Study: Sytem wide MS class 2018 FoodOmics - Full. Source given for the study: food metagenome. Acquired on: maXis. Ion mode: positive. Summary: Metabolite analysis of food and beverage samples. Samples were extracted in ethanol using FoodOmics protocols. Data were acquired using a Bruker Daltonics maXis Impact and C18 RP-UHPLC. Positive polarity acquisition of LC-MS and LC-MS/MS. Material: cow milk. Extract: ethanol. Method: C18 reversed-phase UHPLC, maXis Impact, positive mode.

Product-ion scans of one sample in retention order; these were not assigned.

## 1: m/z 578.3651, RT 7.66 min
peak_mz	I
166.0897	3
575.3539	3
576.3563	2
578.3646	100

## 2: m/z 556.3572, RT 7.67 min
peak_mz	I
289.1646	3
553.3381	6
553.8449	2
554.3298	3
556.3528	100

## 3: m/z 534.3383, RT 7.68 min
peak_mz	I
89.0595	3
531.3940	3
534.3389	100

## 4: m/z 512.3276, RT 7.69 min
peak_mz	I
133.0839	6
512.3265	100

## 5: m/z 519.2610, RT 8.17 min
peak_mz	I
251.0438	4
307.1100	10
308.1115	3
363.1732	13
519.2621	100

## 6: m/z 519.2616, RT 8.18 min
peak_mz	I
251.0452	3
307.1100	7
363.1715	17
519.2625	100

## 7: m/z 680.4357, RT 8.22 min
peak_mz	I
184.0762	5
519.2512	6
680.4334	100

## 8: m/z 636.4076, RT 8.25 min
peak_mz	I
519.2644	9
636.4056	100

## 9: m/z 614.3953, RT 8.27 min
peak_mz	I
614.3912	100
614.8953	75

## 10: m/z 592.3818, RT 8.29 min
peak_mz	I
184.0748	26
592.3796	100

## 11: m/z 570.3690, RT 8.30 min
peak_mz	I
570.3691	100
570.8687	83

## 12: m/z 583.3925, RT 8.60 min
peak_mz	I
558.0107	8
583.3924	100

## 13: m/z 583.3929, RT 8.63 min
peak_mz	I
558.0177	5
583.3927	100

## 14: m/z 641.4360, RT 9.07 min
peak_mz	I
641.4364	100

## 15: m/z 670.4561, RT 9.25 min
peak_mz	I
184.0719	4
670.4573	100

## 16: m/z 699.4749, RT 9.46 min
peak_mz	I
184.0749	6
699.4798	100

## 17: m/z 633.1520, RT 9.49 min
peak_mz	I
215.9948	2
223.0627	2
285.0094	2
299.0562	2
356.0769	2
357.0681	3
633.1511	100

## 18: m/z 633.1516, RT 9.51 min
peak_mz	I
184.0763	5
633.1534	100

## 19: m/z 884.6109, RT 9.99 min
peak_mz	I
342.7759	4
884.6118	100

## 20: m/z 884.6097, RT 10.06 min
peak_mz	I
284.8117	1
884.6088	100

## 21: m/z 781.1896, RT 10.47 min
peak_mz	I
225.0571	2
299.0644	1
301.0568	2
355.0715	3
357.0772	2
519.3602	2
781.1900	100

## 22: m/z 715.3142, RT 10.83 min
peak_mz	I
173.9865	7
215.9984	13
295.8943	5
437.3657	5
521.3780	5
547.3987	100
548.4036	42
549.4126	9
713.4934	6

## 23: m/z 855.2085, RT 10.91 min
peak_mz	I
215.9981	2
223.0641	4
225.0462	2
287.0089	2
300.0639	2
301.0604	2
355.0748	4
356.0710	3
357.0665	2
359.0300	2
360.0316	2
372.0996	1
855.2098	100

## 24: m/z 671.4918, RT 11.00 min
peak_mz	I
317.2119	14
319.2291	9
355.2854	5
443.2733	5
535.3906	5
536.4151	5
583.4349	13
671.4882	100

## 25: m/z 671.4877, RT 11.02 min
peak_mz	I
184.0741	7
295.8979	5
317.2082	21
318.2129	5
319.2267	7
355.2838	5
443.2675	9
535.3902	8
536.3965	6
583.4329	19
669.4228	5
671.4882	100

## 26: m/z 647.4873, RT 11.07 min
peak_mz	I
135.0041	10
295.8994	5
321.2425	15
322.2413	7
327.2516	7
447.3123	6
559.4287	7
645.4365	8
645.4668	8
647.4854	100

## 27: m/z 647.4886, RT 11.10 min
peak_mz	I
211.2015	5
293.2072	19
327.2589	7
355.2817	11
419.2801	9
559.4427	11
645.4610	5
647.4865	100

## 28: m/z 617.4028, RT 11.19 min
peak_mz	I
237.9784	5
317.8781	6
321.2030	4
393.9737	6
411.3496	10
433.3280	7
439.3873	4
455.9895	6
475.9983	5
477.9860	11
540.0070	29
549.4142	100
550.4146	33
551.4181	6
558.0175	13
615.5759	13

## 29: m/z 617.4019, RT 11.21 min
peak_mz	I
271.1932	4
299.2203	8
300.2250	4
321.2038	8
327.2573	5
377.2704	4
411.3508	4
433.3265	3
439.3795	12
461.3580	6
475.9930	6
477.9867	7
540.0070	19
549.4136	100
550.4179	45
551.4224	5
558.0184	5
615.5790	5

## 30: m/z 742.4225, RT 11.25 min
peak_mz	I
173.9885	45
215.9987	22
216.9229	9
271.1886	5
431.3135	4
465.3956	5
549.4131	7
550.4209	6
575.4294	100
576.4367	31
577.4443	5
673.5196	5

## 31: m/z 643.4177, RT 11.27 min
peak_mz	I
271.1895	6
293.1769	5
409.3312	4
465.3911	10
487.3848	3
575.4312	100
576.4333	38
577.4321	8

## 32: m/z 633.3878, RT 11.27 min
peak_mz	I
80.9500	11
82.9439	6
271.1848	7
409.3358	8
465.3978	6
487.3851	7
575.4291	100
576.4287	35
577.4406	10
630.5633	10
631.5555	5

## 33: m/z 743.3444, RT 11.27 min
peak_mz	I
173.9884	12
215.9994	9
271.1906	6
294.1861	3
409.3291	3
431.3127	4
465.3954	6
575.4296	100
576.4343	33
577.4324	7
741.5236	3

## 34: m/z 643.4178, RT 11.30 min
peak_mz	I
271.1920	5
465.3880	9
559.4404	5
575.4309	100
576.4366	29
577.4325	7

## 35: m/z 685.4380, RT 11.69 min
peak_mz	I
685.4374	100

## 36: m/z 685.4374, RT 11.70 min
peak_mz	I
135.0057	1
685.4381	100

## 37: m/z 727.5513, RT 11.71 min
peak_mz	I
319.2230	3
577.4460	4
685.4377	100
686.4394	37
687.4446	10
727.5503	18

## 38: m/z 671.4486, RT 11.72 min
peak_mz	I
293.2074	3
299.2258	5
321.2037	5
465.3936	7
487.3825	6
603.4609	100
604.4644	51
605.4618	6

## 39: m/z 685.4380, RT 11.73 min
peak_mz	I
685.4379	100

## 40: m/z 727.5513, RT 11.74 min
peak_mz	I
685.4377	100
686.4409	41
687.4445	11
727.5502	4

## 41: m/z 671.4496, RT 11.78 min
peak_mz	I
299.2231	9
321.2025	3
409.3282	6
431.3160	4
493.4258	7
515.4085	5
603.4601	100
604.4639	34
605.4681	8

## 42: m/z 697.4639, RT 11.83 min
peak_mz	I
90.9743	6
109.0993	5
293.2093	8
311.2945	8
319.2239	12
327.2536	10
445.2977	6
541.4268	7
613.4688	9
613.5087	5
629.4754	100
630.4822	44
631.4803	17

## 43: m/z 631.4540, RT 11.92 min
peak_mz	I
90.9772	5
519.4344	4
560.5239	4
563.4650	100
564.4666	29
565.4691	7
629.4774	31
629.5560	4

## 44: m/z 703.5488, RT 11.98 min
peak_mz	I
135.0036	11
293.2084	7
321.2393	12
383.3206	5
701.5333	39
703.5469	100

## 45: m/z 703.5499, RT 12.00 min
peak_mz	I
293.2029	5
321.2422	7
475.3397	4
587.4688	8
701.5338	30
703.5520	100

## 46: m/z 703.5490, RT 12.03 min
peak_mz	I
293.2110	7
321.2434	9
322.2457	3
383.3138	3
411.3464	3
419.2690	3
447.3131	4
475.3415	4
476.3438	3
587.4611	8
588.4664	4
701.5334	11
703.5496	100

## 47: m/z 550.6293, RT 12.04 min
peak_mz	I
550.6320	100

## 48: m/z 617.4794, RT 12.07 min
peak_mz	I
195.9673	7
455.9872	8
477.9902	13
540.0041	32
558.0175	15
615.5023	17
615.5840	100
617.4744	57

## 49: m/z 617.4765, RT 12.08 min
peak_mz	I
375.2556	8
393.9677	12
415.9779	8
455.9943	9
475.9944	14
477.9993	10
507.4463	11
540.0010	29
558.0218	15
559.5247	13
615.5029	23
615.5787	100
617.4747	78

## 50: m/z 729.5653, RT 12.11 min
peak_mz	I
293.2140	4
319.2283	2
321.1978	2
321.2400	10
322.2444	2
409.3326	2
447.3074	7
448.3111	4
613.4719	2
641.5137	6
642.5101	5
685.4371	4
686.4269	2
727.5502	5
729.5651	100

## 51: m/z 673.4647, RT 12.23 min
peak_mz	I
90.9772	3
355.2822	7
377.2675	4
383.3217	4
405.2983	3
411.3485	6
412.3538	4
433.3263	7
434.3387	3
461.3677	6
605.4781	100
606.4780	48
607.4858	11
670.5032	3

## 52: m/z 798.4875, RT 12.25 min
peak_mz	I
87.9767	7
173.9889	100
174.9934	9
215.9983	75
216.9244	6
605.4832	18
606.4788	8
631.4895	12
729.5691	14
730.5711	8
731.5845	10

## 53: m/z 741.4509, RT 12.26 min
peak_mz	I
355.2828	6
603.5016	5
605.4755	100
606.4821	47
607.4857	10

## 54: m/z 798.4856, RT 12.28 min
peak_mz	I
87.9772	15
173.9883	100
215.9990	85
216.9231	7
217.0030	6
319.2335	5
605.4820	19
606.4756	5
631.4927	25
632.5046	7
729.5667	20
730.5755	8
731.5828	13
732.5753	5

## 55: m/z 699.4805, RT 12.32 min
peak_mz	I
327.2502	6
493.4283	6
631.4932	100
632.4950	35
633.4999	7

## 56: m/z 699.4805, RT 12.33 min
peak_mz	I
293.2117	4
327.2528	6
349.2261	3
437.3600	4
493.4216	4
631.4921	100
632.4949	42
633.5008	8

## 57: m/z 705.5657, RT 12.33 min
peak_mz	I
293.2111	13
294.2108	6
323.2523	7
383.3191	5
411.3488	6
447.3105	10
615.4891	7
703.5486	100
705.5691	60

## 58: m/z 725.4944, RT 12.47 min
peak_mz	I
319.2213	4
547.4806	3
569.4547	5
591.4946	10
592.4937	3
657.5075	100
658.5115	44
659.5146	5
685.4368	5
686.4333	5

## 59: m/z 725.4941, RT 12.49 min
peak_mz	I
355.2857	5
377.2682	4
407.3192	7
547.4722	6
591.4934	10
657.5071	100
658.5098	49
659.5164	10
685.4359	6

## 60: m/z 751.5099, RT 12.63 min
peak_mz	I
383.3167	4
405.2996	7
573.4792	4
595.4700	4
617.5105	13
618.5087	6
619.4954	7
683.5219	100
684.5258	51
685.5327	17
